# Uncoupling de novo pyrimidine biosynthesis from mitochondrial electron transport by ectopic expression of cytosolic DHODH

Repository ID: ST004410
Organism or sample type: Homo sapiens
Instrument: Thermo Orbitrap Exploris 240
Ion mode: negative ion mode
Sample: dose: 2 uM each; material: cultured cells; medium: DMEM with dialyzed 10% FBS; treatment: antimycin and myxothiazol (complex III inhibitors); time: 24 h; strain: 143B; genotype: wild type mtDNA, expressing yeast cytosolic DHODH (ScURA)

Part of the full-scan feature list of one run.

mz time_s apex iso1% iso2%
488.161 470 3.9e5 - -
189.053 470 2.6e5 - -
131.071 470 1.4e5 - -
170.046 471 1.4e6 - -
521.132 471 8.5e5 - -
144.067 471 3.5e5 - -
434.087 471 2.0e5 - -
489.142 472 1.4e6 - -
475.111 472 3.8e5 - -
819.262 472 2.3e5 - -
143.108 472 2.0e5 - -
118.993 472 1.5e5 - -
658.177 473 3.5e5 - -
383.083 473 1.6e5 - -
261.073 474 1.6e6 14 -
337.063 474 2.3e5 - -
89.043 474 2.2e5 - -
113.024 474 2.2e5 - -
102.056 475 1.6e6 - -
397.114 475 3.6e5 - -
357.133 475 2.8e5 - -
219.976 475 1.6e5 - -
116.035 475 1.1e5 - -
101.061 476 1.5e6 - -
147.043 476 2.5e5 - -
165.019 476 2.1e5 - -
115.076 476 1.8e5 - -
476.164 477 7.7e5 - -
168.028 477 5.9e5 - -
349.018 477 4.3e5 - -
681.213 477 4.1e5 - -
293.099 477 3.4e5 - -
129.039 477 2.0e5 - -
159.066 477 1.1e5 - -
659.231 478 1.7e6 21 -
498.146 478 4.0e5 - -
184.961 478 2.1e5 - -
80.965 479 5.9e5 - -
146.050 479 5.4e5 - -
280.036 481 8.8e5 - -
